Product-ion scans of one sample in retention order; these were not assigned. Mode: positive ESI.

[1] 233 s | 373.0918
355.0805 361
328.0890 81
327.0858 685
317.0645 40
311.0908 127
301.1064 104
301.0702 178
300.0596 82
299.0899 164
299.0554 999
294.9545 158
283.0958 163
271.0952 40
261.0752 249
255.1005 74
246.0836 43
245.0805 849
243.0649 94
217.0857 106
193.0492 194
177.0541 80

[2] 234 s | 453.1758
409.1493 47
281.1017 250
255.0861 157
237.0755 330
194.0526 54
193.0495 963
156.0734 40
155.0701 999
149.0233 335
127.0754 77
111.0443 199
83.0496 166
63.9146 40
55.0549 87

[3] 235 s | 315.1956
315.1949 573
297.1844 524
269.1897 999
269.1537 668
257.1537 541
251.1793 419
229.1224 456
217.1222 548
211.1479 330
189.0909 763
185.1322 345
175.0754 325
171.1167 415
157.1011 326
149.0962 575
145.1012 962
143.0856 466
133.1012 355
131.0854 354
125.0963 746
119.0857 420
107.0859 460
105.0702 378
97.0652 646
95.0859 416
83.0497 473
81.0703 355
69.0341 336

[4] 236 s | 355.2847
319.2637 302
193.1585 167
183.1745 412
169.1587 364
141.1273 162
139.1119 194
135.1170 286
133.1015 167
125.0964 204
123.1171 163
121.1014 499
119.0857 212
109.1016 413
107.0859 411
105.0703 165
97.1016 382
97.0652 163
95.0860 819
93.0703 456
83.0861 369
81.0705 999
79.0549 235
71.0862 427
71.0498 180
69.0706 315
67.0549 556
57.0706 997
55.0550 266

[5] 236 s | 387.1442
261.0911 50
207.0648 48
175.0756 49
166.0583 51
165.0548 999
163.0755 143
137.0598 277
131.0493 398

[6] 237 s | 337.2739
319.2634 354
193.1591 140
149.1327 125
147.1170 150
139.1116 181
135.1169 226
133.1013 187
127.1119 146
125.0964 293
123.1172 155
121.1014 531
119.0858 262
109.1015 388
107.0859 418
105.0701 193
97.1016 460
97.0652 178
95.0860 735
93.0704 545
91.0548 160
83.0860 385
81.0704 980
79.0548 341
71.0862 375
69.0705 373
67.0549 649
57.0706 999
55.0549 298

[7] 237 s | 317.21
317.2105 578
299.2011 611
287.2001 506
281.1900 361
275.1284 206
257.1902 999
239.1795 160
233.0807 177
215.1428 384
201.1270 421
197.1328 159
175.1122 176
173.1326 169
163.1110 163
159.1171 226
149.0961 206
135.0805 657
133.1012 613
131.0856 184
123.1169 189
121.1015 430
119.0858 356
109.1012 243
107.0861 298
105.0702 249
95.0858 323
93.0704 182
81.0705 170

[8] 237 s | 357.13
289.0862 43
163.0753 68
137.0599 122
135.0442 999
131.0493 179

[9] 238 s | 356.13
163.0754 69
138.0677 69
137.0598 185
135.0442 999
131.0494 191

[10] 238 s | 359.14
290.0897 51
164.0790 59
163.0755 52
138.0633 103
137.0600 144
137.0495 80
136.0477 648
135.0444 999
132.0528 137
131.0495 155

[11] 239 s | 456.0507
395.0213 79
383.0577 45
326.0237 210
312.0045 43
311.0004 345
283.0056 134
260.9842 74
237.9872 65
236.9846 909
212.9847 113
211.0050 49
208.9898 246
194.9740 246
193.9976 47
192.9949 999
176.9634 41
135.0442 159
131.0493 46
123.0445 77

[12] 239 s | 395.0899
381.0592 117
380.0529 223
365.0293 57
311.1172 482
182.1541 183
98.0969 999

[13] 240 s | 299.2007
299.2004 999
281.1903 131
271.2052 240
215.1429 235
201.1273 266
197.1324 185
187.1481 288
177.1274 134
173.1324 153
173.0961 487
171.1169 103
161.0963 160
159.1168 109
159.0804 105
147.0806 249
145.1011 122
133.1014 100
131.0856 94
123.0806 98
121.1015 98
119.0858 120
109.1014 187
107.0858 113
105.0702 101
95.0859 178
93.0703 110
81.0703 109
64.0539 108

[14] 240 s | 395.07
381.0594 372
380.0526 999
367.0808 41
366.0345 67
365.0291 385
311.1172 140
98.0968 246

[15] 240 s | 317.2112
317.2111 190
299.2005 434
271.2052 425
215.1433 324
201.1273 462
197.1323 199
187.1481 421
177.1272 227
173.1326 363
173.0963 222
161.0961 237
159.1167 196
151.1118 219
147.0806 619
145.1015 211
137.0960 253
135.1168 235
135.0805 999
133.1012 328
123.0807 254
121.1015 281
119.0858 368
109.1016 225
107.0858 279
95.0859 275
93.0703 250
81.0704 227
69.0705 263

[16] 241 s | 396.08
396.0802 172
382.0627 79
381.0593 999
380.0526 554
366.0344 183
365.0285 225
351.0509 42
311.1169 80
98.0968 205

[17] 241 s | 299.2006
299.2003 999
272.2089 189
271.2053 478
257.1894 162
215.1430 391
201.1273 310
197.1324 266
187.1480 481
177.1273 241
174.0995 207
173.1322 287
173.0961 903
171.1168 160
161.0961 251
159.1167 181
159.0805 203
147.0804 260
145.1012 222
133.1013 214
131.0856 151
123.0807 189
121.1013 166
119.0857 180
109.1014 302
107.0858 240
95.0859 323
93.0703 153
69.0705 203

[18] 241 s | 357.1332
289.0861 43
263.1080 51
261.0918 54
163.0753 77
161.0599 56
137.0597 912
135.0441 999
131.0492 317

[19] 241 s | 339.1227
339.1223 73
321.1122 149
303.1013 135
293.1174 41
291.1012 135
289.0856 350
279.1006 47
263.1063 167
261.0909 187
259.0752 76
231.0804 94
203.0858 47
177.0544 60
176.0465 59
175.0389 161
165.0545 47
163.0752 320
163.0392 91
161.0597 297
149.0598 83
147.0440 80
137.0597 258
135.0441 314
131.0492 999
107.0495 45
103.0546 46

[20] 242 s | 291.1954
291.1952 380
273.1845 301
161.0961 355
157.1012 220
149.0959 239
147.0804 549
145.1012 426
143.0855 249
135.0804 999
133.1010 249
131.0857 503
121.1011 306
121.0648 308
119.0857 738
117.0699 427
109.1015 275
109.0651 364
107.0857 384
105.0702 385
97.1016 295
95.0858 337
93.0703 444
83.0861 264
81.0704 666
79.0547 500
67.0549 385
57.0342 291
55.0549 319

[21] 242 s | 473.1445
473.1446 58
429.1172 227
386.0939 68
385.0914 537
359.0757 296
342.0690 60
341.0651 492
193.0494 515
175.0388 160
150.0264 43
149.0232 999
133.0284 41

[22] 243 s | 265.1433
265.1423 144
247.1325 747
229.1220 174
219.1376 250
205.1590 57
205.0850 152
203.1064 79
192.0775 148
191.1066 89
191.0701 999
189.0909 61
181.0492 66
179.0701 126
178.0622 80
177.0909 413
177.0554 169
175.0752 86
163.0753 506
149.0595 146
137.0595 323
69.0704 188
67.0547 58

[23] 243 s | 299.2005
299.1999 999
281.1891 156
271.2051 333
253.1942 158
225.1272 127
215.1427 307
201.1271 261
197.1322 255
187.1481 407
183.1166 139
177.1273 164
173.1316 252
173.0961 725
161.0963 204
159.1170 209
159.0801 139
147.0803 219
145.1012 189
137.0961 134
133.1010 238
131.0854 182
119.0855 157
109.1014 209
107.0858 157
105.0701 135
95.0858 246
81.0702 170
69.0705 134

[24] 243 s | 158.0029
146.9612 50
135.9452 94
128.9507 190
125.0026 954
117.9596 75
115.9642 158
106.9922 999
102.0916 68
97.0079 308
78.9975 199
74.9380 64
55.9351 154

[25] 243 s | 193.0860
193.0857 385
176.0786 76
175.0752 999
165.0909 93
147.0803 591
137.0596 42
135.1166 49
135.0439 47
133.1012 58
133.0651 57
133.0283 44
119.0858 76
107.9602 61
105.0701 51

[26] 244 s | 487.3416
470.3326 215
469.3312 999
451.3183 147
441.3376 500
424.3273 79
423.3261 459
405.3150 290
315.1955 140
261.1471 72
235.1692 156
217.1588 84
215.1423 311
189.1636 268
187.1480 194
177.1633 209
175.1480 485
173.1323 226
161.1323 75
159.1165 82
135.1166 405
133.1009 139
121.1011 256
119.0855 242
109.1013 233
107.0855 181
95.0856 144
93.0701 80
81.0705 70

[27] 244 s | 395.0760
395.0762 506
381.0584 280
380.0524 999
366.0352 53
365.0287 381
311.1169 356
182.1537 128
98.0967 721

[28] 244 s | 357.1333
161.0595 107
137.0596 999
135.0440 206
131.0491 189

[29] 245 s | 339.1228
339.1225 102
321.1118 172
291.1007 178
289.0852 265
263.1063 161
261.0904 237
259.0752 96
231.0797 141
179.0699 67
178.0625 70
177.0540 65
163.0749 90
163.0386 48
161.0595 709
147.0440 87
137.0596 423
135.0440 246
131.0491 999
103.0546 48
95.0857 45
81.0702 56
67.0547 41

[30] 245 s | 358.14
161.0596 126
138.0629 129
137.0596 999
135.0440 211
131.0491 199

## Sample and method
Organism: Euphorbiaceae
Acquired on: Q-Exactive Plus
Study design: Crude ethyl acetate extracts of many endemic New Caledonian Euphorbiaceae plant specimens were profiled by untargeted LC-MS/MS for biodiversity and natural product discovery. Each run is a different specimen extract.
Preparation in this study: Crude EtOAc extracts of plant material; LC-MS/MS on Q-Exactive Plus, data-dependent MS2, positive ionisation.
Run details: setting: New Caledonia; method: Q-Exactive Plus, ddMS2, positive mode; material: plant crude extract; extract: ethyl acetate
Dataset: New Caledonian Euphorbiaceae part2
